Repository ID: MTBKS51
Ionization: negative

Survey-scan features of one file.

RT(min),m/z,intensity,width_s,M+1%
1.45,700.091,1.2e1,6,-
1.45,971.166,8.1e0,3,-
1.46,160.012,7.1e1,8,-
1.46,1024.159,6.8e1,8,-
1.46,438.037,4.1e1,4,-
1.46,653.118,3.8e1,3,-
1.46,315.006,3.6e1,7,-
1.46,328.066,3.2e1,2,-
1.46,787.035,3.1e1,7,-
1.46,1027.093,2.8e1,5,-
1.46,458.963,2.4e1,5,-
1.46,671.081,2.0e1,7,-
1.46,709.054,1.5e1,3,-
1.46,1049.083,1.1e1,6,-
1.46,116.931,1.0e1,6,-
1.47,177.039,2.7e1,7,-
1.47,357.001,2.4e1,4,-
1.47,1064.073,2.2e1,3,-
1.47,758.996,1.8e1,3,-
1.47,320.065,1.1e1,5,-
1.47,1126.043,8.2e0,5,-
1.48,652.125,5.0e1,3,-
1.48,442.008,3.5e1,6,-
1.48,662.087,2.0e1,4,-
1.48,1050.120,9.1e0,4,-
1.49,1022.152,2.2e1,5,-
1.49,228.104,1.6e1,6,-
1.49,1059.102,1.2e1,4,-
1.49,815.000,1.1e1,6,-
1.49,211.097,1.0e1,5,-
1.49,141.071,1.0e1,3,-
1.50,733.073,3.7e1,6,-
1.50,847.150,2.2e1,5,-
1.51,969.190,6.3e1,7,-
1.51,330.048,3.5e1,3,-
1.51,721.018,2.4e1,4,-
1.51,760.067,2.1e1,8,-
1.51,310.050,1.1e1,4,-
1.51,341.117,3.5e1,3,-
1.52,359.509,1.5e1,5,-
1.52,360.714,1.2e1,4,-
1.53,359.857,1.5e1,4,-
1.53,761.016,1.5e1,5,-
1.54,1021.134,3.8e1,7,58
1.55,565.059,4.1e1,10,-
1.55,143.003,1.9e1,7,-
1.56,191.025,3.4e1,6,-
1.56,479.972,9.1e0,6,-
1.57,611.150,3.2e1,9,-
1.57,620.032,1.8e1,6,-
1.57,183.022,1.7e1,7,-
1.57,602.959,1.6e1,5,-
1.58,565.051,4.7e1,16,-
1.58,112.992,8.2e0,6,-
1.61,133.052,2.1e1,4,-
1.62,833.037,8.0e1,8,32
1.62,133.055,2.5e1,7,-
1.62,495.917,1.7e1,5,-
1.62,439.057,6.1e1,5,-
1.62,795.063,1.6e1,3,-
1.62,196.892,1.3e1,6,-
1.63,718.051,1.3e1,5,-
1.64,456.950,7.0e1,12,-
1.64,372.052,4.1e1,7,-
1.64,835.043,3.0e1,7,-
1.64,508.915,1.9e1,5,-
1.64,586.930,1.0e1,6,-
1.65,400.013,1.2e1,3,-
1.65,160.899,9.8e0,6,-
1.66,358.820,1.9e1,4,-
1.66,771.978,1.8e1,4,-
1.66,610.912,1.4e1,5,-
1.67,506.931,9.1e0,7,-
1.67,747.049,8.1e0,4,-
1.68,161.990,4.8e1,6,-
1.68,759.014,2.2e1,5,-
1.68,529.948,1.8e1,5,-
1.68,116.930,1.8e1,7,-
1.68,186.867,1.0e1,4,-
1.69,512.000,6.1e1,7,-
1.69,362.032,5.2e1,6,-
1.69,274.994,4.6e1,5,-
1.69,278.081,1.2e1,4,-
1.70,769.983,8.0e1,6,-
1.70,259.018,6.4e1,10,-
1.70,511.992,5.5e1,5,-
1.70,497.999,2.2e1,5,-
1.70,742.039,1.6e1,6,-
1.70,116.021,1.6e1,11,-
1.71,739.046,6.1e1,5,-
1.71,266.895,3.7e1,6,-
1.71,195.038,2.0e1,6,-
1.71,227.024,1.7e1,4,-
1.71,546.872,1.4e1,9,-
1.71,413.955,1.3e1,7,-
1.71,356.012,1.2e1,4,-
1.72,358.491,6.8e1,5,-
1.72,428.956,3.5e1,10,-
1.72,799.992,2.7e1,5,-
1.72,680.928,1.9e1,6,-
1.72,180.004,1.5e1,6,-
1.72,358.758,1.1e1,5,-
1.73,418.004,3.0e1,8,-
1.73,115.004,2.2e1,3,-
1.73,126.951,1.8e1,8,-
1.73,178.915,1.1e1,5,-
1.73,151.036,1.0e1,6,-
1.73,346.987,8.1e0,4,-
1.74,913.271,6.6e1,3,-
1.74,116.931,1.4e1,5,-
1.74,788.052,1.0e1,4,-
1.76,248.986,1.1e1,4,-
1.77,128.040,2.0e1,3,-
1.78,1076.321,2.1e1,4,-
1.79,179.051,1.4e1,3,-
1.80,102.059,1.3e1,5,-
1.81,188.056,2.3e1,4,-
1.81,598.088,1.9e1,5,-
1.82,306.082,4.4e1,5,-
1.82,613.142,3.3e1,4,-
1.82,382.028,2.0e1,4,-
1.83,103.925,1.2e1,8,-
1.84,330.122,8.7e1,4,-
1.84,1207.374,6.0e1,4,-
1.84,312.114,4.1e1,3,-
1.84,402.061,3.1e1,4,-
1.84,121.002,1.4e1,4,-
1.84,267.061,9.1e0,3,-
1.84,162.896,9.1e0,2,-
1.86,360.017,3.5e1,4,-
1.87,468.103,3.5e1,3,-
1.87,331.962,1.9e1,4,-
1.87,308.024,1.8e1,3,-
1.87,116.930,1.7e1,6,-
1.87,307.024,1.5e1,3,-
1.88,481.071,7.7e1,3,-
1.88,116.934,1.7e1,5,-
1.88,1241.364,9.1e0,5,-
1.89,709.119,6.5e1,4,-
1.89,399.157,6.1e1,2,-
1.89,306.078,5.7e1,5,-
1.89,669.071,1.9e1,3,-
1.89,163.045,1.5e1,3,-
1.89,180.070,5.8e1,4,-
1.89,631.178,5.8e1,4,-
1.89,309.128,3.3e1,5,-
1.89,651.115,2.4e1,5,-
1.89,791.246,1.4e1,4,-
1.90,809.250,3.6e1,4,-
1.90,117.021,2.7e1,3,-
1.90,633.134,2.5e1,2,-
1.90,827.262,1.3e1,5,-
1.91,1340.411,8.8e1,4,34
1.92,404.073,8.5e1,3,-
1.92,326.115,5.8e1,4,-
1.95,340.107,2.1e1,3,-
1.96,102.950,1.3e1,6,-
1.98,130.089,3.2e1,3,-
1.99,895.250,1.9e1,7,-
1.99,132.869,1.2e1,3,-
2.00,152.902,1.9e1,7,-
2.00,341.112,2.6e1,10,-
2.00,1547.489,1.3e1,5,-
2.00,939.086,9.7e0,4,-
2.01,386.063,7.2e1,5,-
2.01,388.048,3.4e1,5,-
2.01,520.061,2.1e1,3,-
2.01,1008.294,1.5e1,3,-
2.02,134.872,1.8e1,4,-
2.02,1160.362,1.7e1,3,-
2.03,1160.845,2.0e1,4,-
2.03,183.018,1.9e1,8,-
2.04,102.949,1.4e1,5,-
2.04,1314.405,9.1e0,4,-
2.05,133.053,2.5e1,3,-
2.06,570.075,1.2e1,5,-
2.06,545.174,7.2e1,3,-
2.07,1191.386,4.4e1,5,72
2.07,206.974,1.0e1,3,-
2.10,661.199,3.0e1,4,-
2.10,1620.462,1.3e1,5,-
2.10,665.080,9.1e0,5,-
2.10,162.984,8.2e0,3,-
2.11,1620.020,1.6e1,6,-
2.11,1926.106,8.1e0,3,-
2.11,809.255,8.1e0,5,-
2.11,1773.535,9.9e0,3,-
2.12,402.057,6.4e1,4,-
2.12,611.143,6.2e1,8,-
2.12,1385.421,1.4e1,5,-
2.12,113.024,1.0e1,14,-
2.15,392.019,4.9e1,3,-
2.16,183.019,1.7e1,6,-
2.16,664.060,1.5e1,7,-
2.16,409.127,1.3e1,2,-
2.17,777.239,3.1e1,4,-
2.17,116.931,2.0e1,16,-
2.17,158.899,9.1e0,4,-
2.19,696.132,1.6e1,4,-
2.20,102.949,2.0e1,5,-
2.21,161.051,3.0e1,5,-
2.21,437.044,2.3e1,4,-
2.21,101.031,1.1e1,3,-
2.22,103.919,1.8e1,5,-
2.25,787.042,5.4e1,6,-
2.26,922.049,4.4e1,4,-
2.26,849.037,4.4e1,5,-
2.26,1040.201,2.8e1,4,-
2.26,1236.062,2.8e1,3,-
2.27,694.011,8.2e1,3,-
2.27,1625.100,8.2e1,4,84
2.27,1946.223,6.8e1,3,-
2.27,863.010,5.8e1,5,-
2.27,1588.172,5.6e1,4,-
2.27,1532.162,5.0e1,2,-
2.27,1216.145,4.5e1,4,-
2.27,870.103,4.5e1,3,-
2.27,375.164,4.3e1,5,-
2.27,163.066,4.2e1,4,-
2.27,178.987,4.1e1,4,-
2.27,611.928,3.6e1,3,-
2.27,1160.091,2.3e1,5,-
2.27,566.071,8.8e1,4,-
2.27,987.112,8.6e1,3,-
2.27,1574.165,8.1e1,3,-
2.27,1508.216,7.7e1,4,-
2.27,842.071,6.7e1,3,-
2.27,1180.072,6.3e1,4,-
2.27,192.002,5.3e1,6,-
2.27,145.053,5.0e1,5,-
2.27,646.035,3.5e1,2,-
2.27,1921.184,3.3e1,3,-
2.27,128.936,3.1e1,6,-
2.27,1758.695,3.0e1,3,117
2.27,1670.174,2.7e1,3,-
2.27,388.048,2.6e1,7,-
2.27,615.073,2.6e1,5,-
2.27,1332.003,2.5e1,4,-
2.27,101.026,2.4e1,5,-
2.27,844.064,2.3e1,4,-
2.27,1239.069,2.2e1,3,-
2.28,470.019,8.3e1,4,-
2.28,879.969,7.9e1,5,-
2.28,1038.200,6.0e1,3,-
2.28,375.787,5.1e1,4,-
2.28,176.004,5.1e1,5,-
2.28,289.954,4.9e1,4,-
2.28,1655.151,3.5e1,4,-
2.28,865.020,2.7e1,5,-
2.29,1144.110,9.0e1,5,36
2.29,1169.069,6.6e1,5,-
2.29,1548.127,6.5e1,4,-
2.29,1163.206,3.9e1,3,-
2.30,1140.135,6.7e1,6,59
2.30,1179.058,5.9e1,4,-
2.30,802.011,5.3e1,4,-
2.30,762.123,3.7e1,5,-
2.31,1143.109,7.8e1,4,-
2.31,786.047,5.8e1,7,-
2.31,621.904,3.1e1,6,-
2.32,1181.062,5.2e1,4,-
2.32,689.108,3.3e1,3,-
2.32,716.054,2.0e1,3,-
2.33,803.017,6.8e1,7,-
2.33,635.962,5.5e1,2,-
2.33,720.047,4.9e1,7,-
2.33,795.009,2.9e1,4,-
2.33,522.935,5.2e1,5,-
2.34,494.092,6.6e1,4,-
2.34,442.971,5.3e1,6,-
2.34,424.966,3.2e1,5,-
2.34,468.975,2.2e1,4,-
2.34,184.875,1.7e1,4,-
2.34,1017.189,1.3e1,4,-
2.34,444.970,1.2e1,3,-
2.35,429.980,1.2e1,7,-
2.36,152.901,3.7e1,5,-
2.36,643.131,3.4e1,5,-
2.36,427.975,1.7e1,3,-
2.36,612.140,1.0e1,4,-
2.37,137.012,5.5e1,33,-
2.37,348.092,3.0e1,3,-
2.37,282.973,1.2e1,4,-
2.38,375.234,1.4e1,2,-
2.38,890.050,3.6e1,3,-
2.39,562.992,7.4e1,2,-
2.39,564.005,1.8e1,4,-
2.40,875.088,3.4e1,4,-
2.40,544.036,2.3e1,3,-
2.40,930.165,1.3e1,2,-
2.41,225.066,8.0e1,2,-
2.41,180.068,6.4e1,3,-
2.41,119.052,5.4e1,3,-
2.41,375.946,5.4e1,3,-
2.41,183.018,1.8e1,4,-
2.41,116.930,1.8e1,10,-
2.41,570.070,1.6e1,3,-
2.42,696.154,3.9e1,4,-
2.42,619.085,2.3e1,3,-
2.42,262.027,1.5e1,4,-
2.43,179.044,3.7e1,3,-
2.44,357.093,5.2e1,3,-
2.45,504.090,5.6e1,3,-
2.45,581.051,1.4e1,3,-
2.45,1009.333,1.2e1,3,-
2.46,161.050,2.9e1,4,-
2.46,101.027,2.0e1,4,-
2.47,304.083,4.1e1,2,-
2.47,161.044,3.2e1,4,-
2.48,396.032,1.5e1,5,-
2.48,183.013,1.5e1,9,-
2.51,102.952,1.6e1,11,-
2.52,466.061,4.5e1,5,-
2.54,125.028,1.8e1,3,-
2.57,852.033,8.0e1,4,-
2.57,556.920,4.9e1,4,-
2.57,842.040,1.0e1,6,-
2.58,963.958,7.1e1,4,-
2.58,1281.075,4.3e1,3,-
2.58,1220.112,1.9e1,3,-
2.59,870.011,8.9e1,2,-
2.59,893.028,7.8e1,3,-
2.59,964.961,7.6e1,4,-
2.59,870.997,7.5e1,2,-
2.59,290.991,7.4e1,2,-
2.59,863.992,7.0e1,3,-
2.59,477.036,6.9e1,6,-
2.59,829.068,6.3e1,3,-
2.59,405.449,5.8e1,4,-
2.59,406.758,5.6e1,3,-
2.59,358.034,4.3e1,3,-
2.59,908.010,3.7e1,3,-
2.59,1260.071,3.6e1,2,-
2.59,1124.145,3.0e1,3,-
2.60,858.136,5.6e1,3,-
2.60,345.925,4.6e1,4,-
2.60,476.955,4.1e1,4,-
2.60,966.947,4.1e1,3,-
2.60,195.038,3.9e1,4,-
2.60,860.121,3.0e1,4,-
2.60,856.985,1.6e1,4,-
2.60,803.031,1.2e1,4,-
2.60,152.899,4.5e1,5,-
2.60,426.020,2.4e1,4,-
2.61,458.951,4.2e1,5,-
2.61,183.016,1.4e1,5,-
2.62,463.953,9.2e0,5,-
2.65,102.955,1.0e1,4,-
2.66,341.098,5.9e1,3,-
2.66,775.027,4.4e1,4,-
2.66,687.080,6.5e1,3,-
2.66,682.082,4.2e1,3,-
2.66,417.006,3.7e1,4,-
2.66,432.008,2.9e1,7,-
2.66,116.934,2.4e1,13,-
2.66,721.050,1.7e1,3,-
2.67,152.014,9.0e1,3,-
2.67,545.064,4.8e1,3,-
2.67,708.201,3.6e1,3,-
2.67,109.032,3.5e1,3,-
2.67,108.024,3.0e1,3,-
2.67,165.023,1.1e1,4,-
2.67,115.043,9.1e0,3,-
2.68,559.101,5.4e1,3,-
2.68,416.010,3.9e1,4,-
2.68,370.003,3.6e1,4,-
2.68,316.608,9.6e0,4,-
2.70,646.200,4.9e1,3,-
2.70,869.154,1.6e1,2,44
2.71,421.142,6.1e1,3,-
2.71,833.307,1.8e1,3,-
2.71,146.086,1.6e1,3,-
2.71,466.954,1.1e1,2,-
2.72,218.108,4.8e1,3,-
2.72,423.031,1.8e1,5,-
2.72,865.144,9.1e0,4,-
2.74,380.158,2.6e1,2,-
2.74,162.899,1.0e1,5,-
2.75,183.019,1.9e1,6,-
2.76,296.012,3.5e1,3,-
2.77,374.044,6.8e1,4,-
2.77,279.964,4.3e1,5,-
2.77,160.046,2.7e1,3,-
2.77,306.078,1.4e1,6,-
2.77,508.107,6.9e1,3,-
2.77,477.035,1.8e1,3,-
2.77,195.972,1.4e1,4,-
2.78,236.976,2.1e1,4,-
2.78,134.996,8.1e0,4,-
2.80,506.098,2.1e1,4,-
2.82,102.953,1.5e1,8,-
2.82,450.048,1.2e1,3,-
2.82,373.055,4.5e1,3,-
2.83,375.057,3.5e1,3,-
2.83,385.944,3.4e1,3,-
2.83,626.004,1.3e1,3,-
2.83,112.985,9.1e0,2,-
2.84,383.950,5.7e1,3,-
2.84,161.051,8.1e0,3,-
2.85,451.042,2.0e1,6,-
